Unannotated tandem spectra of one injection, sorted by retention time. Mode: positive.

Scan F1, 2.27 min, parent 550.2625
|| m/z || INTENSITY ||
|| 304.104 || 999 ||
|| 322.115 || 821 ||
|| 235.082 || 624 ||
|| 417.182 || 450 ||
|| 435.204 || 407 ||
|| 305.106 || 338 ||
|| 236.087 || 245 ||
|| 323.118 || 220 ||
|| 389.196 || 203 ||
|| 407.205 || 186 ||
|| 110.072 || 170 ||
|| 277.092 || 146 ||
|| 550.259 || 143 ||
|| 201.131 || 125 ||

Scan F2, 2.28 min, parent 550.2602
|| m/z || INTENSITY ||
|| 304.104 || 999 ||
|| 235.083 || 755 ||
|| 322.114 || 345 ||
|| 417.188 || 288 ||
|| 389.192 || 233 ||
|| 435.198 || 201 ||
|| 407.203 || 168 ||
|| 294.121 || 130 ||
|| 136.074 || 128 ||
|| 201.124 || 102 ||
|| 236.090 || 100 ||
|| 292.102 || 98 ||
|| 229.160 || 95 ||
|| 305.100 || 93 ||

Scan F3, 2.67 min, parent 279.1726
|| m/z || INTENSITY ||
|| 120.080 || 999 ||
|| 103.056 || 154 ||
|| 175.119 || 128 ||
|| 175.089 || 62 ||
|| 143.119 || 62 ||
|| 272.169 || 58 ||
|| 147.111 || 57 ||
|| 203.080 || 52 ||
|| 91.038 || 51 ||
|| 173.126 || 51 ||
|| 195.115 || 50 ||
|| 93.089 || 48 ||
|| 214.087 || 46 ||
|| 121.065 || 45 ||

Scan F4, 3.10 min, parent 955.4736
|| m/z || INTENSITY ||
|| 741.341 || 999 ||
|| 742.342 || 331 ||
|| 955.476 || 305 ||
|| 482.295 || 205 ||
|| 474.184 || 201 ||
|| 268.165 || 201 ||
|| 169.094 || 152 ||
|| 642.279 || 140 ||
|| 215.140 || 119 ||
|| 528.231 || 103 ||
|| 571.231 || 102 ||
|| 456.173 || 99 ||
|| 743.359 || 86 ||
|| 713.361 || 85 ||

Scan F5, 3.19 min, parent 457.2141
|| m/z || INTENSITY ||
|| 153.066 || 999 ||
|| 229.065 || 405 ||
|| 229.151 || 241 ||
|| 201.069 || 176 ||
|| 136.077 || 133 ||
|| 184.075 || 109 ||
|| 120.081 || 101 ||
|| 186.123 || 99 ||
|| 200.142 || 96 ||
|| 230.070 || 89 ||
|| 154.070 || 82 ||
|| 156.078 || 78 ||
|| 270.158 || 68 ||
|| 125.069 || 65 ||

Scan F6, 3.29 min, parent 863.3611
|| m/z || INTENSITY ||
|| 274.118 || 999 ||
|| 359.135 || 798 ||
|| 302.115 || 559 ||
|| 234.146 || 451 ||
|| 242.078 || 390 ||
|| 130.063 || 325 ||
|| 863.363 || 287 ||
|| 420.224 || 285 ||
|| 193.094 || 203 ||
|| 159.093 || 195 ||
|| 360.139 || 189 ||
|| 136.075 || 186 ||
|| 548.284 || 162 ||
|| 817.385 || 160 ||

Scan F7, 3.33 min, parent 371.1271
|| m/z || INTENSITY ||
|| 166.086 || 999 ||
|| 148.076 || 468 ||
|| 228.030 || 133 ||
|| 167.088 || 96 ||
|| 120.082 || 57 ||
|| 106.066 || 47 ||
|| 149.084 || 46 ||
|| 215.137 || 44 ||
|| 136.077 || 39 ||
|| 200.038 || 39 ||
|| 273.160 || 34 ||
|| 231.151 || 33 ||

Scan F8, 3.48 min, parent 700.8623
|| m/z || INTENSITY ||
|| 229.155 || 999 ||
|| 183.148 || 210 ||
|| 249.160 || 171 ||
|| 230.160 || 130 ||
|| 136.076 || 124 ||
|| 282.181 || 93 ||
|| 316.187 || 88 ||
|| 277.154 || 86 ||
|| 211.143 || 75 ||
|| 396.221 || 73 ||
|| 374.207 || 69 ||
|| 185.093 || 54 ||
|| 157.097 || 48 ||
|| 397.103 || 48 ||

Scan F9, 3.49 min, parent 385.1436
|| m/z || INTENSITY ||
|| 180.101 || 999 ||
|| 196.145 || 225 ||
|| 260.127 || 185 ||
|| 98.058 || 180 ||
|| 126.056 || 166 ||
|| 120.080 || 163 ||
|| 181.108 || 146 ||
|| 124.074 || 120 ||
|| 110.071 || 115 ||
|| 197.126 || 68 ||
|| 205.131 || 58 ||
|| 116.069 || 57 ||
|| 130.060 || 56 ||
|| 245.128 || 56 ||

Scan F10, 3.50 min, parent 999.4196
|| m/z || INTENSITY ||
|| 274.102 || 999 ||
|| 387.151 || 715 ||
|| 630.252 || 618 ||
|| 234.144 || 442 ||
|| 159.090 || 437 ||
|| 573.232 || 373 ||
|| 201.086 || 335 ||
|| 272.125 || 332 ||
|| 420.227 || 308 ||
|| 254.115 || 298 ||
|| 369.138 || 207 ||
|| 545.237 || 163 ||
|| 388.151 || 162 ||
|| 631.256 || 160 ||

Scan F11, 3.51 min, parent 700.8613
|| m/z || INTENSITY ||
|| 229.155 || 999 ||
|| 249.160 || 244 ||
|| 136.075 || 145 ||
|| 183.149 || 143 ||
|| 303.174 || 127 ||
|| 230.156 || 115 ||
|| 277.157 || 106 ||
|| 304.168 || 96 ||
|| 228.135 || 95 ||
|| 211.145 || 93 ||
|| 341.169 || 92 ||
|| 215.133 || 81 ||
|| 213.123 || 80 ||
|| 374.210 || 77 ||

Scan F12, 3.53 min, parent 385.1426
|| m/z || INTENSITY ||
|| 180.102 || 999 ||
|| 124.076 || 152 ||
|| 181.105 || 113 ||
|| 162.090 || 34 ||
|| 303.171 || 32 ||
|| 138.091 || 31 ||

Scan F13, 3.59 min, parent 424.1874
|| m/z || INTENSITY ||
|| 180.101 || 999 ||
|| 424.183 || 182 ||
|| 327.130 || 168 ||
|| 181.107 || 89 ||
|| 124.074 || 76 ||
|| 180.063 || 75 ||
|| 281.123 || 69 ||
|| 303.168 || 66 ||
|| 120.077 || 61 ||
|| 328.138 || 49 ||
|| 266.096 || 31 ||
|| 396.192 || 30 ||

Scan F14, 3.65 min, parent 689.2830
|| m/z || INTENSITY ||
|| 344.171 || 999 ||
|| 689.283 || 759 ||
|| 343.165 || 591 ||
|| 591.319 || 496 ||
|| 469.255 || 490 ||
|| 565.304 || 335 ||
|| 345.178 || 248 ||
|| 466.232 || 213 ||
|| 303.167 || 142 ||
|| 464.217 || 138 ||
|| 564.201 || 131 ||
|| 171.111 || 127 ||
|| 229.117 || 125 ||
|| 467.247 || 114 ||

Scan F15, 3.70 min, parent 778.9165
|| m/z || INTENSITY ||
|| 385.171 || 999 ||
|| 403.179 || 719 ||
|| 203.067 || 652 ||
|| 201.123 || 500 ||
|| 298.140 || 461 ||
|| 288.153 || 457 ||
|| 270.143 || 382 ||
|| 316.149 || 292 ||
|| 355.168 || 262 ||
|| 361.175 || 261 ||
|| 175.119 || 237 ||
|| 404.180 || 228 ||
|| 173.125 || 220 ||
|| 603.299 || 218 ||

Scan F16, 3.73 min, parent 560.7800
|| m/z || INTENSITY ||
|| 223.108 || 999 ||
|| 213.089 || 288 ||
|| 184.073 || 270 ||
|| 251.104 || 265 ||
|| 398.168 || 206 ||
|| 558.242 || 198 ||
|| 120.079 || 186 ||
|| 380.146 || 148 ||
|| 215.135 || 140 ||
|| 136.075 || 130 ||
|| 559.247 || 111 ||
|| 229.152 || 102 ||
|| 370.175 || 98 ||
|| 541.224 || 90 ||

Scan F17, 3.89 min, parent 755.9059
|| m/z || INTENSITY ||
|| 376.152 || 999 ||
|| 755.908 || 655 ||
|| 438.195 || 498 ||
|| 713.367 || 312 ||
|| 588.302 || 289 ||
|| 136.074 || 279 ||
|| 489.236 || 274 ||
|| 754.401 || 267 ||
|| 560.308 || 252 ||
|| 475.216 || 239 ||
|| 233.128 || 222 ||
|| 706.369 || 191 ||
|| 197.127 || 182 ||
|| 476.226 || 177 ||

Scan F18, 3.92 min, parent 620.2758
|| m/z || INTENSITY ||
|| 540.005 || 999 ||
|| 477.989 || 401 ||
|| 558.015 || 361 ||
|| 217.134 || 235 ||
|| 475.994 || 199 ||
|| 393.970 || 195 ||
|| 455.987 || 173 ||
|| 331.955 || 125 ||
|| 413.974 || 105 ||
|| 415.971 || 100 ||
|| 245.129 || 97 ||
|| 351.958 || 81 ||
|| 541.006 || 74 ||
|| 269.936 || 56 ||

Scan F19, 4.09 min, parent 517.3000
|| m/z || INTENSITY ||
|| 517.300 || 999 ||
|| 420.247 || 338 ||
|| 323.193 || 94 ||
|| 235.106 || 71 ||
|| 277.189 || 62 ||
|| 404.252 || 52 ||
|| 159.117 || 42 ||
|| 421.246 || 39 ||
|| 109.102 || 38 ||
|| 463.271 || 33 ||
|| 337.247 || 33 ||
|| 435.279 || 33 ||
|| 185.135 || 32 ||
|| 242.149 || 32 ||

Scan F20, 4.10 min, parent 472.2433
|| m/z || INTENSITY ||
|| 180.102 || 999 ||
|| 183.102 || 258 ||
|| 347.160 || 209 ||
|| 303.171 || 91 ||
|| 181.103 || 86 ||
|| 168.067 || 80 ||
|| 345.142 || 51 ||
|| 124.076 || 40 ||
|| 184.110 || 31 ||

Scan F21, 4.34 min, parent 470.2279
|| m/z || INTENSITY ||
|| 345.143 || 999 ||
|| 346.148 || 247 ||
|| 351.188 || 105 ||
|| 347.154 || 69 ||
|| 370.194 || 49 ||
|| 183.101 || 48 ||
|| 180.103 || 39 ||
|| 334.177 || 36 ||
|| 369.193 || 34 ||
|| 333.171 || 34 ||
|| 299.143 || 32 ||
|| 182.095 || 32 ||
|| 317.145 || 32 ||
|| 225.131 || 31 ||

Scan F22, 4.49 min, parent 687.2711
|| m/z || INTENSITY ||
|| 299.139 || 999 ||
|| 180.101 || 441 ||
|| 303.171 || 314 ||
|| 397.105 || 243 ||
|| 300.143 || 148 ||
|| 464.216 || 118 ||
|| 304.174 || 60 ||
|| 305.185 || 48 ||
|| 379.098 || 43 ||
|| 465.220 || 37 ||
|| 590.300 || 33 ||

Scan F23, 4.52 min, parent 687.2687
|| m/z || INTENSITY ||
|| 299.139 || 999 ||
|| 180.102 || 384 ||
|| 303.170 || 266 ||
|| 397.105 || 194 ||
|| 300.141 || 142 ||
|| 464.218 || 131 ||
|| 465.224 || 46 ||
|| 304.174 || 43 ||
|| 305.186 || 43 ||
|| 562.182 || 42 ||
|| 398.108 || 36 ||
|| 181.106 || 32 ||
|| 379.091 || 30 ||

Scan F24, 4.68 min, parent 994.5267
|| m/z || INTENSITY ||
|| 373.273 || 999 ||
|| 355.262 || 451 ||
|| 408.310 || 379 ||
|| 374.277 || 228 ||
|| 356.266 || 126 ||
|| 391.286 || 101 ||
|| 781.560 || 85 ||
|| 413.268 || 76 ||
|| 375.278 || 65 ||
|| 409.318 || 64 ||
|| 506.279 || 60 ||
|| 782.563 || 46 ||
|| 426.322 || 40 ||
|| 799.567 || 30 ||

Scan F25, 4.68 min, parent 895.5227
|| m/z || INTENSITY ||
|| 355.264 || 999 ||
|| 373.274 || 924 ||
|| 356.266 || 212 ||
|| 374.276 || 148 ||
|| 371.258 || 127 ||
|| 353.248 || 111 ||
|| 391.286 || 92 ||
|| 389.274 || 89 ||
|| 337.256 || 72 ||
|| 527.193 || 63 ||
|| 372.267 || 60 ||
|| 407.283 || 57 ||
|| 390.276 || 45 ||
|| 408.280 || 43 ||

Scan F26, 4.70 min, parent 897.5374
|| m/z || INTENSITY ||
|| 373.273 || 999 ||
|| 355.263 || 735 ||
|| 374.277 || 222 ||
|| 356.266 || 149 ||
|| 391.285 || 43 ||
|| 247.167 || 30 ||

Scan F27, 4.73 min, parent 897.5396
|| m/z || INTENSITY ||
|| 373.272 || 999 ||
|| 355.262 || 857 ||
|| 356.265 || 264 ||
|| 374.276 || 246 ||
|| 389.267 || 159 ||
|| 371.262 || 120 ||
|| 337.253 || 78 ||
|| 413.273 || 66 ||
|| 475.345 || 62 ||
|| 372.260 || 51 ||
|| 370.239 || 49 ||
|| 353.245 || 48 ||
|| 245.156 || 48 ||
|| 815.446 || 45 ||

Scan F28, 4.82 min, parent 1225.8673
|| m/z || INTENSITY ||
|| 373.273 || 999 ||
|| 355.263 || 700 ||
|| 374.277 || 256 ||
|| 391.284 || 205 ||
|| 356.266 || 185 ||
|| 817.581 || 96 ||
|| 337.252 || 53 ||
|| 392.288 || 51 ||
|| 818.584 || 46 ||
|| 409.295 || 44 ||
|| 375.280 || 35 ||

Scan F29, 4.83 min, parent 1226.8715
|| m/z || INTENSITY ||
|| 373.273 || 999 ||
|| 355.263 || 758 ||
|| 374.277 || 277 ||
|| 356.266 || 210 ||
|| 391.284 || 171 ||
|| 337.253 || 59 ||
|| 817.581 || 57 ||
|| 392.286 || 55 ||
|| 375.280 || 37 ||
|| 409.294 || 35 ||
|| 818.584 || 34 ||

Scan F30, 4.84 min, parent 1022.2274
|| m/z || INTENSITY ||
|| 355.263 || 999 ||
|| 373.273 || 981 ||
|| 374.277 || 259 ||
|| 356.266 || 257 ||
|| 391.284 || 119 ||
|| 337.252 || 96 ||
|| 375.279 || 37 ||
|| 357.269 || 36 ||
|| 392.287 || 31 ||

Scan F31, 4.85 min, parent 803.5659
|| m/z || INTENSITY ||
|| 341.247 || 999 ||
|| 359.258 || 412 ||
|| 342.250 || 229 ||
|| 360.261 || 84 ||
|| 323.237 || 73 ||
|| 355.263 || 48 ||
|| 412.305 || 48 ||
|| 377.268 || 48 ||
|| 373.274 || 30 ||

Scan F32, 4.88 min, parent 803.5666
|| m/z || INTENSITY ||
|| 341.247 || 999 ||
|| 359.258 || 344 ||
|| 342.251 || 232 ||
|| 355.262 || 132 ||
|| 373.274 || 104 ||
|| 323.236 || 90 ||
|| 360.261 || 73 ||
|| 343.252 || 39 ||
|| 356.267 || 37 ||
|| 281.227 || 35 ||
|| 279.232 || 32 ||

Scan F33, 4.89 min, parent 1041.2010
|| m/z || INTENSITY ||
|| 632.412 || 999 ||
|| 355.262 || 809 ||
|| 373.274 || 743 ||
|| 632.913 || 687 ||
|| 633.413 || 347 ||
|| 837.057 || 265 ||
|| 374.276 || 206 ||
|| 356.268 || 199 ||
|| 819.509 || 195 ||
|| 836.554 || 191 ||
|| 855.527 || 164 ||
|| 837.551 || 122 ||
|| 633.913 || 109 ||
|| 856.531 || 101 ||

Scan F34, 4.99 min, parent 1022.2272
|| m/z || INTENSITY ||
|| 373.273 || 999 ||
|| 355.263 || 725 ||
|| 391.284 || 641 ||
|| 374.277 || 283 ||
|| 356.266 || 195 ||
|| 392.287 || 174 ||
|| 337.252 || 90 ||
|| 817.580 || 55 ||
|| 375.279 || 36 ||
|| 818.583 || 32 ||

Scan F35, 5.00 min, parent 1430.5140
|| m/z || INTENSITY ||
|| 391.284 || 999 ||
|| 373.273 || 989 ||
|| 355.262 || 498 ||
|| 392.287 || 289 ||
|| 817.582 || 270 ||
|| 374.278 || 268 ||
|| 818.585 || 162 ||
|| 356.266 || 118 ||
|| 337.254 || 48 ||
|| 375.278 || 43 ||
|| 819.586 || 38 ||

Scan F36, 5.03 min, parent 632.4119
|| m/z || INTENSITY ||
|| 632.411 || 999 ||
|| 355.261 || 774 ||
|| 447.242 || 695 ||
|| 465.253 || 614 ||
|| 373.272 || 372 ||
|| 483.259 || 355 ||
|| 429.233 || 330 ||
|| 356.266 || 213 ||
|| 411.220 || 184 ||
|| 466.253 || 158 ||
|| 448.241 || 152 ||
|| 391.285 || 148 ||
|| 614.407 || 144 ||
|| 195.136 || 129 ||

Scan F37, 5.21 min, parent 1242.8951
|| m/z || INTENSITY ||
|| 373.274 || 999 ||
|| 426.322 || 584 ||
|| 817.582 || 322 ||
|| 355.264 || 268 ||
|| 374.277 || 231 ||
|| 818.586 || 156 ||
|| 431.277 || 146 ||
|| 427.325 || 145 ||
|| 391.285 || 105 ||
|| 356.267 || 74 ||
|| 839.562 || 63 ||
|| 799.569 || 61 ||
|| 819.587 || 46 ||
|| 800.578 || 33 ||

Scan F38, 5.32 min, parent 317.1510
|| m/z || INTENSITY ||
|| 180.102 || 999 ||
|| 258.066 || 282 ||
|| 240.054 || 263 ||
|| 222.043 || 254 ||
|| 204.032 || 182 ||
|| 242.067 || 167 ||
|| 124.074 || 120 ||
|| 166.085 || 103 ||
|| 138.090 || 97 ||
|| 206.048 || 71 ||
|| 121.086 || 64 ||
|| 214.080 || 63 ||
|| 107.086 || 62 ||
|| 224.056 || 50 ||

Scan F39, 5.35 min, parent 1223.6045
|| m/z || INTENSITY ||
|| 631.277 || 999 ||
|| 633.293 || 307 ||
|| 632.280 || 275 ||
|| 1223.608 || 275 ||
|| 508.208 || 181 ||
|| 303.168 || 81 ||
|| 615.314 || 73 ||
|| 405.158 || 64 ||
|| 453.184 || 48 ||
|| 509.236 || 48 ||
|| 466.200 || 44 ||
|| 634.293 || 44 ||
|| 144.062 || 42 ||
|| 347.123 || 40 ||

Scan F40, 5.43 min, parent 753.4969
|| m/z || INTENSITY ||
|| 357.278 || 999 ||
|| 279.231 || 414 ||
|| 358.284 || 215 ||
|| 161.131 || 109 ||
|| 280.232 || 80 ||
|| 275.200 || 78 ||
|| 221.154 || 67 ||
|| 215.181 || 65 ||
|| 135.115 || 63 ||
|| 187.148 || 61 ||
|| 209.154 || 59 ||
|| 175.147 || 53 ||
|| 223.166 || 53 ||
|| 321.256 || 52 ||

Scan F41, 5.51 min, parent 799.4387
|| m/z || INTENSITY ||
|| 409.162 || 999 ||
|| 413.266 || 453 ||
|| 410.164 || 247 ||
|| 355.262 || 60 ||
|| 405.169 || 60 ||
|| 373.270 || 57 ||
|| 411.248 || 48 ||
|| 374.277 || 33 ||
|| 414.271 || 32 ||
|| 391.285 || 30 ||

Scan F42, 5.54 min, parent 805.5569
|| m/z || INTENSITY ||
|| 413.266 || 999 ||
|| 415.282 || 915 ||
|| 416.287 || 479 ||
|| 409.164 || 348 ||
|| 411.257 || 190 ||
|| 414.269 || 149 ||
|| 354.212 || 125 ||
|| 397.176 || 125 ||
|| 360.085 || 110 ||
|| 177.127 || 107 ||
|| 136.074 || 104 ||
|| 340.146 || 104 ||
|| 359.154 || 103 ||
|| 301.214 || 101 ||

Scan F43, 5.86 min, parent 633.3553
|| m/z || INTENSITY ||
|| 633.357 || 999 ||
|| 144.102 || 166 ||
|| 91.054 || 130 ||
|| 411.249 || 116 ||
|| 274.116 || 107 ||
|| 227.187 || 104 ||
|| 130.088 || 98 ||
|| 119.088 || 91 ||
|| 131.084 || 91 ||
|| 129.068 || 81 ||
|| 183.067 || 80 ||
|| 472.350 || 76 ||
|| 402.255 || 71 ||
|| 169.087 || 70 ||

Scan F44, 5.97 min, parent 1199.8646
|| m/z || INTENSITY ||
|| 415.281 || 999 ||
|| 416.285 || 256 ||
|| 433.292 || 248 ||
|| 807.572 || 187 ||
|| 808.576 || 89 ||
|| 434.295 || 65 ||
|| 417.288 || 38 ||

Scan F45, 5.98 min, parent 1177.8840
|| m/z || INTENSITY ||
|| 357.279 || 999 ||
|| 358.282 || 389 ||
|| 375.289 || 250 ||
|| 785.591 || 205 ||
|| 786.595 || 99 ||
|| 339.268 || 93 ||
|| 376.292 || 59 ||
|| 359.285 || 43 ||
|| 767.581 || 42 ||

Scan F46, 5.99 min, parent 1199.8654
|| m/z || INTENSITY ||
|| 415.281 || 999 ||
|| 433.292 || 259 ||
|| 416.285 || 249 ||
|| 807.573 || 192 ||
|| 808.577 || 100 ||
|| 434.295 || 65 ||
|| 413.266 || 45 ||
|| 417.288 || 33 ||

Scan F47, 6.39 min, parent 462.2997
|| m/z || INTENSITY ||
|| 290.283 || 999 ||
|| 308.295 || 638 ||
|| 309.295 || 228 ||
|| 388.257 || 198 ||
|| 462.298 || 160 ||
|| 155.013 || 145 ||
|| 149.093 || 135 ||
|| 291.297 || 113 ||
|| 189.125 || 104 ||
|| 119.090 || 98 ||
|| 444.281 || 96 ||
|| 175.146 || 94 ||
|| 161.134 || 93 ||
|| 247.245 || 80 ||

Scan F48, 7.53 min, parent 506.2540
|| m/z || INTENSITY ||
|| 105.070 || 999 ||
|| 249.112 || 459 ||
|| 119.047 || 175 ||
|| 250.114 || 134 ||
|| 121.063 || 131 ||
|| 106.074 || 87 ||
|| 111.043 || 47 ||
|| 103.052 || 40 ||
|| 131.084 || 40 ||
|| 369.169 || 37 ||
|| 221.081 || 37 ||
|| 193.087 || 35 ||
|| 120.054 || 33 ||
|| 185.096 || 30 ||

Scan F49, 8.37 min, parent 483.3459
|| m/z || INTENSITY ||
|| 483.347 || 999 ||
|| 131.987 || 97 ||
|| 95.093 || 90 ||
|| 169.017 || 76 ||
|| 318.969 || 76 ||
|| 379.020 || 76 ||
|| 224.864 || 70 ||
|| 195.991 || 68 ||
|| 168.950 || 68 ||
|| 228.226 || 67 ||
|| 129.968 || 65 ||
|| 167.003 || 64 ||
|| 260.872 || 64 ||
|| 190.964 || 62 ||

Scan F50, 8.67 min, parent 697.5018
|| m/z || INTENSITY ||
|| 621.417 || 999 ||
|| 563.380 || 720 ||
|| 383.737 || 515 ||
|| 183.123 || 507 ||
|| 117.096 || 500 ||
|| 141.065 || 452 ||
|| 273.020 || 421 ||
|| 127.092 || 413 ||
|| 639.388 || 413 ||
|| 679.453 || 405 ||
|| 419.858 || 385 ||
|| 299.101 || 374 ||
|| 395.289 || 370 ||
|| 447.283 || 366 ||

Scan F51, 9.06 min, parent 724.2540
|| m/z || INTENSITY ||
|| 683.226 || 999 ||
|| 685.227 || 356 ||
|| 684.228 || 264 ||
|| 686.227 || 82 ||
|| 667.197 || 60 ||
|| 703.260 || 41 ||

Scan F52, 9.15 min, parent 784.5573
|| m/z || INTENSITY ||
|| 563.375 || 999 ||
|| 117.089 || 861 ||
|| 389.246 || 660 ||
|| 621.406 || 597 ||
|| 115.075 || 411 ||
|| 505.332 || 396 ||
|| 331.215 || 393 ||
|| 175.137 || 385 ||
|| 447.303 || 382 ||
|| 661.421 || 372 ||
|| 506.331 || 356 ||
|| 564.376 || 339 ||
|| 371.241 || 337 ||
|| 251.185 || 315 ||

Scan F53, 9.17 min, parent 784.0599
|| m/z || INTENSITY ||
|| 447.292 || 999 ||
|| 563.367 || 736 ||
|| 117.091 || 709 ||
|| 175.134 || 523 ||
|| 115.073 || 400 ||
|| 157.116 || 343 ||
|| 622.423 || 324 ||
|| 735.479 || 294 ||
|| 367.273 || 265 ||
|| 680.477 || 263 ||
|| 505.326 || 257 ||
|| 389.243 || 255 ||
|| 777.529 || 255 ||
|| 737.507 || 253 ||

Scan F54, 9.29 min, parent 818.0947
|| m/z || INTENSITY ||
|| 816.059 || 999 ||
|| 815.558 || 631 ||
|| 816.567 || 339 ||
|| 233.173 || 338 ||
|| 505.333 || 272 ||
|| 175.131 || 230 ||
|| 117.090 || 213 ||
|| 563.376 || 200 ||
|| 389.250 || 192 ||
|| 621.419 || 183 ||
|| 447.288 || 182 ||
|| 115.076 || 151 ||
|| 795.537 || 141 ||
|| 291.220 || 115 ||

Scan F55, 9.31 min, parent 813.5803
|| m/z || INTENSITY ||
|| 233.174 || 999 ||
|| 117.090 || 817 ||
|| 175.130 || 756 ||
|| 505.331 || 458 ||
|| 157.120 || 444 ||
|| 621.419 || 425 ||
|| 291.212 || 414 ||
|| 115.074 || 387 ||
|| 795.552 || 371 ||
|| 447.290 || 351 ||
|| 563.371 || 342 ||
|| 87.046 || 338 ||
|| 389.249 || 240 ||
|| 679.449 || 233 ||

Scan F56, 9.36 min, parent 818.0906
|| m/z || INTENSITY ||
|| 815.553 || 999 ||
|| 816.056 || 849 ||
|| 175.132 || 635 ||
|| 117.091 || 559 ||
|| 816.557 || 527 ||
|| 233.172 || 524 ||
|| 795.545 || 371 ||
|| 447.286 || 360 ||
|| 563.379 || 338 ||
|| 505.331 || 312 ||
|| 679.460 || 304 ||
|| 612.414 || 303 ||
|| 737.493 || 267 ||
|| 389.246 || 251 ||

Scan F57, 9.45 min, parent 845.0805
|| m/z || INTENSITY ||
|| 845.073 || 999 ||
|| 233.174 || 250 ||
|| 447.287 || 213 ||
|| 505.331 || 172 ||
|| 563.366 || 147 ||
|| 679.451 || 137 ||
|| 117.088 || 120 ||
|| 621.413 || 118 ||
|| 389.251 || 101 ||
|| 795.533 || 92 ||
|| 737.484 || 90 ||
|| 737.532 || 87 ||
|| 157.116 || 76 ||
|| 175.128 || 65 ||

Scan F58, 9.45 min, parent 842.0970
|| m/z || INTENSITY ||
|| 175.131 || 999 ||
|| 447.288 || 781 ||
|| 505.332 || 732 ||
|| 233.173 || 580 ||
|| 679.447 || 576 ||
|| 737.504 || 515 ||
|| 117.088 || 475 ||
|| 621.416 || 450 ||
|| 387.231 || 439 ||
|| 738.501 || 405 ||
|| 389.241 || 335 ||
|| 448.287 || 334 ||
|| 563.363 || 323 ||
|| 292.218 || 314 ||

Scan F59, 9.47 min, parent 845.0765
|| m/z || INTENSITY ||
|| 845.074 || 999 ||
|| 175.130 || 184 ||
|| 233.173 || 146 ||
|| 679.457 || 134 ||
|| 621.418 || 129 ||
|| 447.287 || 128 ||
|| 737.492 || 126 ||
|| 505.331 || 110 ||
|| 117.088 || 102 ||
|| 448.290 || 99 ||
|| 795.542 || 97 ||
|| 331.204 || 96 ||
|| 563.371 || 95 ||
|| 389.243 || 92 ||

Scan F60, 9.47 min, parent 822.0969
|| m/z || INTENSITY ||
|| 175.131 || 999 ||
|| 233.173 || 755 ||
|| 117.088 || 743 ||
|| 641.428 || 519 ||
|| 737.493 || 503 ||
|| 447.291 || 482 ||
|| 679.459 || 467 ||
|| 505.330 || 466 ||
|| 554.365 || 459 ||
|| 621.411 || 453 ||
|| 563.372 || 375 ||
|| 380.239 || 321 ||
|| 496.321 || 319 ||
|| 583.384 || 318 ||

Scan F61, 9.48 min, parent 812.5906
|| m/z || INTENSITY ||
|| 175.131 || 999 ||
|| 233.171 || 511 ||
|| 117.090 || 357 ||
|| 115.074 || 293 ||
|| 108.085 || 179 ||
|| 505.327 || 172 ||
|| 157.120 || 170 ||
|| 389.246 || 170 ||
|| 487.325 || 132 ||
|| 195.147 || 129 ||
|| 291.210 || 126 ||
|| 176.140 || 119 ||
|| 545.366 || 117 ||
|| 215.161 || 114 ||

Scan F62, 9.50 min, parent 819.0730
|| m/z || INTENSITY ||
|| 233.170 || 999 ||
|| 175.132 || 837 ||
|| 117.089 || 513 ||
|| 563.366 || 451 ||
|| 679.453 || 443 ||
|| 115.073 || 421 ||
|| 795.522 || 389 ||
|| 447.290 || 375 ||
|| 737.501 || 368 ||
|| 505.328 || 357 ||
|| 186.121 || 308 ||
|| 738.496 || 304 ||
|| 409.261 || 291 ||
|| 157.121 || 263 ||

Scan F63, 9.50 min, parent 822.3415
|| m/z || INTENSITY ||
|| 233.173 || 999 ||
|| 175.129 || 875 ||
|| 679.451 || 803 ||
|| 447.291 || 778 ||
|| 795.538 || 679 ||
|| 505.330 || 592 ||
|| 438.289 || 539 ||
|| 621.411 || 538 ||
|| 728.489 || 525 ||
|| 117.089 || 476 ||
|| 467.804 || 473 ||
|| 157.120 || 470 ||
|| 186.122 || 448 ||
|| 680.457 || 432 ||

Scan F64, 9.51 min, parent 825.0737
|| m/z || INTENSITY ||
|| 233.172 || 999 ||
|| 117.089 || 831 ||
|| 175.131 || 794 ||
|| 641.429 || 634 ||
|| 447.290 || 558 ||
|| 505.330 || 528 ||
|| 563.369 || 527 ||
|| 583.392 || 514 ||
|| 621.406 || 475 ||
|| 438.282 || 446 ||
|| 699.471 || 440 ||
|| 795.531 || 439 ||
|| 244.164 || 420 ||
|| 467.300 || 413 ||

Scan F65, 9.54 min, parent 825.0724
|| m/z || INTENSITY ||
|| 233.171 || 999 ||
|| 505.329 || 837 ||
|| 409.265 || 688 ||
|| 679.454 || 658 ||
|| 186.122 || 629 ||
|| 117.090 || 609 ||
|| 175.130 || 609 ||
|| 438.282 || 605 ||
|| 554.364 || 566 ||
|| 612.404 || 559 ||
|| 621.411 || 535 ||
|| 447.289 || 527 ||
|| 496.321 || 491 ||
|| 563.372 || 475 ||

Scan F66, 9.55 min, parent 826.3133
|| m/z || INTENSITY ||
|| 826.305 || 999 ||
|| 175.131 || 662 ||
|| 117.090 || 619 ||
|| 525.347 || 552 ||
|| 670.453 || 545 ||
|| 728.488 || 455 ||
|| 795.531 || 453 ||
|| 612.404 || 451 ||
|| 621.414 || 450 ||
|| 380.238 || 442 ||
|| 757.506 || 424 ||
|| 438.282 || 417 ||
|| 435.278 || 397 ||
|| 233.174 || 373 ||

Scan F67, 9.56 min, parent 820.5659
|| m/z || INTENSITY ||
|| 175.129 || 999 ||
|| 233.172 || 919 ||
|| 621.417 || 585 ||
|| 117.090 || 564 ||
|| 505.329 || 562 ||
|| 795.535 || 545 ||
|| 737.500 || 500 ||
|| 157.120 || 451 ||
|| 563.367 || 446 ||
|| 389.244 || 410 ||
|| 447.288 || 406 ||
|| 115.074 || 395 ||
|| 438.284 || 392 ||
|| 679.453 || 361 ||

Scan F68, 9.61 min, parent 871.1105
|| m/z || INTENSITY ||
|| 117.087 || 999 ||
|| 447.287 || 940 ||
|| 621.413 || 717 ||
|| 679.455 || 699 ||
|| 175.131 || 621 ||
|| 563.370 || 621 ||
|| 233.170 || 558 ||
|| 313.190 || 449 ||
|| 389.249 || 417 ||
|| 506.337 || 412 ||
|| 795.547 || 406 ||
|| 680.448 || 348 ||
|| 852.568 || 332 ||
|| 197.112 || 321 ||

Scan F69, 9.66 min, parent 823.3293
|| m/z || INTENSITY ||
|| 175.130 || 999 ||
|| 233.172 || 937 ||
|| 117.089 || 866 ||
|| 505.327 || 835 ||
|| 795.535 || 801 ||
|| 641.421 || 759 ||
|| 563.366 || 703 ||
|| 467.303 || 700 ||
|| 737.493 || 692 ||
|| 670.444 || 682 ||
|| 621.407 || 659 ||
|| 447.285 || 650 ||
|| 612.408 || 623 ||
|| 496.325 || 604 ||

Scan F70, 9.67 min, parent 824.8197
|| m/z || INTENSITY ||
|| 233.172 || 999 ||
|| 175.129 || 883 ||
|| 117.089 || 802 ||
|| 737.492 || 686 ||
|| 505.331 || 611 ||
|| 795.533 || 568 ||
|| 563.373 || 546 ||
|| 467.302 || 537 ||
|| 496.324 || 525 ||
|| 525.341 || 520 ||
|| 583.387 || 519 ||
|| 621.409 || 512 ||
|| 679.447 || 511 ||
|| 612.410 || 504 ||

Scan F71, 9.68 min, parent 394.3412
|| m/z || INTENSITY ||
|| 394.342 || 999 ||
|| 322.250 || 189 ||
|| 134.095 || 113 ||
|| 323.252 || 79 ||
|| 251.166 || 19 ||
|| 135.095 || 16 ||
|| 324.259 || 14 ||
|| 252.166 || 13 ||
|| 351.131 || 6 ||
|| 251.134 || 6 ||
|| 194.094 || 6 ||
|| 322.718 || 6 ||
|| 242.210 || 6 ||
|| 241.103 || 6 ||

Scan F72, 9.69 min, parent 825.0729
|| m/z || INTENSITY ||
|| 175.131 || 999 ||
|| 447.290 || 822 ||
|| 117.089 || 818 ||
|| 641.422 || 759 ||
|| 679.453 || 725 ||
|| 505.325 || 691 ||
|| 699.465 || 648 ||
|| 621.410 || 623 ||
|| 389.247 || 602 ||
|| 525.344 || 583 ||
|| 583.384 || 578 ||
|| 795.536 || 565 ||
|| 563.369 || 522 ||
|| 438.280 || 468 ||

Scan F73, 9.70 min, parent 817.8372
|| m/z || INTENSITY ||
|| 175.130 || 999 ||
|| 233.170 || 761 ||
|| 117.089 || 640 ||
|| 447.289 || 572 ||
|| 621.408 || 511 ||
|| 563.368 || 499 ||
|| 737.497 || 453 ||
|| 115.074 || 440 ||
|| 157.122 || 428 ||
|| 505.331 || 395 ||
|| 679.449 || 335 ||
|| 795.530 || 312 ||
|| 291.218 || 278 ||
|| 389.247 || 264 ||

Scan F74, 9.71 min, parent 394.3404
|| m/z || INTENSITY ||
|| 394.342 || 999 ||
|| 134.095 || 408 ||
|| 322.245 || 276 ||
|| 323.255 || 95 ||
|| 135.096 || 79 ||
|| 94.066 || 52 ||
|| 289.051 || 41 ||
|| 229.030 || 40 ||
|| 230.985 || 36 ||
|| 172.964 || 36 ||
|| 168.061 || 35 ||
|| 252.178 || 34 ||
|| 122.969 || 33 ||
|| 197.195 || 31 ||

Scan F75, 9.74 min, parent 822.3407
|| m/z || INTENSITY ||
|| 175.131 || 999 ||
|| 795.538 || 747 ||
|| 233.172 || 736 ||
|| 447.289 || 667 ||
|| 563.371 || 664 ||
|| 583.386 || 662 ||
|| 612.406 || 627 ||
|| 737.491 || 587 ||
|| 641.423 || 562 ||
|| 525.346 || 552 ||
|| 505.327 || 551 ||
|| 679.451 || 539 ||
|| 409.263 || 508 ||
|| 496.321 || 497 ||

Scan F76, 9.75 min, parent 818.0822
|| m/z || INTENSITY ||
|| 175.130 || 999 ||
|| 117.089 || 805 ||
|| 233.173 || 684 ||
|| 115.074 || 611 ||
|| 447.286 || 584 ||
|| 563.367 || 574 ||
|| 291.213 || 549 ||
|| 621.411 || 458 ||
|| 679.449 || 437 ||
|| 505.328 || 421 ||
|| 737.498 || 411 ||
|| 389.245 || 329 ||
|| 157.121 || 323 ||
|| 554.360 || 321 ||

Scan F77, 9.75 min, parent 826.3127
|| m/z || INTENSITY ||
|| 826.308 || 999 ||
|| 467.301 || 654 ||
|| 175.131 || 649 ||
|| 233.172 || 622 ||
|| 679.451 || 601 ||
|| 563.373 || 587 ||
|| 496.320 || 578 ||
|| 795.534 || 564 ||
|| 737.494 || 536 ||
|| 525.341 || 532 ||
|| 505.325 || 497 ||
|| 670.446 || 492 ||
|| 117.089 || 485 ||
|| 554.363 || 475 ||

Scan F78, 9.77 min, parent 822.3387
|| m/z || INTENSITY ||
|| 233.171 || 999 ||
|| 175.129 || 784 ||
|| 583.383 || 704 ||
|| 621.409 || 652 ||
|| 496.322 || 650 ||
|| 679.453 || 623 ||
|| 505.327 || 602 ||
|| 641.426 || 600 ||
|| 563.367 || 597 ||
|| 467.301 || 581 ||
|| 117.090 || 539 ||
|| 795.532 || 527 ||
|| 612.405 || 473 ||
|| 670.948 || 473 ||

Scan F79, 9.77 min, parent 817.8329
|| m/z || INTENSITY ||
|| 175.130 || 999 ||
|| 233.172 || 833 ||
|| 117.089 || 793 ||
|| 563.368 || 434 ||
|| 795.536 || 397 ||
|| 505.325 || 367 ||
|| 115.073 || 365 ||
|| 621.407 || 357 ||
|| 447.285 || 351 ||
|| 389.246 || 325 ||
|| 679.453 || 303 ||
|| 737.493 || 266 ||
|| 157.119 || 258 ||
|| 186.121 || 243 ||

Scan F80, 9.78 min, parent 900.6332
|| m/z || INTENSITY ||
|| 233.173 || 999 ||
|| 447.288 || 988 ||
|| 175.130 || 959 ||
|| 621.411 || 937 ||
|| 117.089 || 935 ||
|| 679.453 || 856 ||
|| 795.536 || 845 ||
|| 389.246 || 778 ||
|| 505.326 || 765 ||
|| 853.572 || 588 ||
|| 448.293 || 552 ||
|| 737.480 || 454 ||
|| 563.368 || 437 ||
|| 186.119 || 436 ||

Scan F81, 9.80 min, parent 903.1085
|| m/z || INTENSITY ||
|| 903.105 || 999 ||
|| 737.493 || 204 ||
|| 175.129 || 155 ||
|| 505.330 || 146 ||
|| 447.289 || 132 ||
|| 233.172 || 128 ||
|| 621.411 || 124 ||
|| 853.578 || 107 ||
|| 331.205 || 106 ||
|| 563.368 || 106 ||
|| 506.322 || 90 ||
|| 795.529 || 89 ||
|| 679.453 || 86 ||
|| 390.249 || 76 ||

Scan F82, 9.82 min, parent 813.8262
|| m/z || INTENSITY ||
|| 233.172 || 999 ||
|| 117.090 || 997 ||
|| 175.129 || 754 ||
|| 157.119 || 420 ||
|| 447.286 || 350 ||
|| 291.214 || 339 ||
|| 115.073 || 328 ||
|| 389.247 || 246 ||
|| 349.256 || 235 ||
|| 795.524 || 231 ||
|| 679.456 || 226 ||
|| 737.490 || 220 ||
|| 87.042 || 208 ||
|| 563.377 || 199 ||

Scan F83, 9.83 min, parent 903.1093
|| m/z || INTENSITY ||
|| 903.108 || 999 ||
|| 679.453 || 224 ||
|| 447.289 || 211 ||
|| 175.127 || 184 ||
|| 389.243 || 163 ||
|| 737.500 || 148 ||
|| 621.414 || 138 ||
|| 429.273 || 126 ||
|| 795.544 || 120 ||
|| 331.203 || 115 ||
|| 273.182 || 114 ||
|| 409.256 || 112 ||
|| 622.409 || 110 ||
|| 291.212 || 103 ||

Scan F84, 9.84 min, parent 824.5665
|| m/z || INTENSITY ||
|| 233.172 || 999 ||
|| 117.089 || 988 ||
|| 175.130 || 837 ||
|| 505.326 || 812 ||
|| 554.363 || 805 ||
|| 447.286 || 780 ||
|| 621.409 || 729 ||
|| 186.121 || 724 ||
|| 679.451 || 713 ||
|| 563.367 || 707 ||
|| 795.535 || 697 ||
|| 409.260 || 669 ||
|| 438.279 || 667 ||
|| 583.382 || 638 ||

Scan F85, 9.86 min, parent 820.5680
|| m/z || INTENSITY ||
|| 233.172 || 999 ||
|| 175.130 || 878 ||
|| 117.089 || 863 ||
|| 679.449 || 579 ||
|| 795.532 || 574 ||
|| 621.411 || 569 ||
|| 447.286 || 523 ||
|| 563.370 || 520 ||
|| 737.494 || 437 ||
|| 505.326 || 412 ||
|| 389.243 || 383 ||
|| 583.384 || 353 ||
|| 525.344 || 320 ||
|| 670.447 || 312 ||

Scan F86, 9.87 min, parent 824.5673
|| m/z || INTENSITY ||
|| 175.130 || 999 ||
|| 233.172 || 901 ||
|| 496.320 || 795 ||
|| 795.533 || 768 ||
|| 554.360 || 714 ||
|| 117.089 || 695 ||
|| 679.451 || 658 ||
|| 389.246 || 621 ||
|| 583.385 || 590 ||
|| 641.427 || 589 ||
|| 467.300 || 586 ||
|| 447.287 || 581 ||
|| 737.491 || 580 ||
|| 563.364 || 578 ||

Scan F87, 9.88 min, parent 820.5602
|| m/z || INTENSITY ||
|| 233.171 || 999 ||
|| 117.089 || 977 ||
|| 175.130 || 944 ||
|| 737.491 || 823 ||
|| 505.325 || 772 ||
|| 621.412 || 753 ||
|| 563.368 || 746 ||
|| 447.287 || 723 ||
|| 679.447 || 607 ||
|| 389.245 || 604 ||
|| 525.341 || 598 ||
|| 583.382 || 593 ||
|| 115.073 || 552 ||
|| 291.211 || 498 ||

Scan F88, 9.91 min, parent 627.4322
|| m/z || INTENSITY ||
|| 447.288 || 999 ||
|| 389.243 || 774 ||
|| 505.329 || 728 ||
|| 624.028 || 694 ||
|| 448.289 || 632 ||
|| 563.366 || 629 ||
|| 625.452 || 606 ||
|| 371.236 || 569 ||
|| 621.406 || 539 ||
|| 409.264 || 473 ||
|| 233.170 || 391 ||
|| 175.131 || 372 ||
|| 496.313 || 340 ||
|| 190.896 || 337 ||

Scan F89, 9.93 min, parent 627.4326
|| m/z || INTENSITY ||
|| 505.327 || 999 ||
|| 447.285 || 979 ||
|| 389.240 || 892 ||
|| 563.372 || 641 ||
|| 438.281 || 610 ||
|| 621.403 || 503 ||
|| 506.331 || 468 ||
|| 380.240 || 397 ||
|| 467.300 || 353 ||
|| 429.278 || 315 ||
|| 175.135 || 274 ||
|| 496.316 || 271 ||
|| 621.465 || 271 ||
|| 624.040 || 256 ||

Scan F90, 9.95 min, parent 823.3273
|| m/z || INTENSITY ||
|| 233.170 || 999 ||
|| 612.404 || 959 ||
|| 175.130 || 913 ||
|| 554.363 || 840 ||
|| 467.301 || 760 ||
|| 496.321 || 757 ||
|| 186.120 || 727 ||
|| 117.089 || 726 ||
|| 505.327 || 714 ||
|| 679.449 || 700 ||
|| 409.261 || 676 ||
|| 563.367 || 652 ||
|| 438.282 || 635 ||
|| 641.425 || 626 ||

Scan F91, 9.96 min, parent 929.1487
|| m/z || INTENSITY ||
|| 737.496 || 999 ||
|| 175.133 || 981 ||
|| 679.448 || 806 ||
|| 621.406 || 770 ||
|| 389.243 || 745 ||
|| 795.529 || 627 ||
|| 117.089 || 626 ||
|| 447.280 || 617 ||
|| 563.369 || 611 ||
|| 622.411 || 606 ||
|| 738.490 || 590 ||
|| 233.166 || 574 ||
|| 291.209 || 503 ||
|| 853.561 || 458 ||

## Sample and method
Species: Mus musculus
Instrument: impact
Run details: extract: methanol-water (1:1); material: caecum tissue; method: C18 RP-UHPLC, Bruker Maxis Impact, positive ESI; health: healthy
Study: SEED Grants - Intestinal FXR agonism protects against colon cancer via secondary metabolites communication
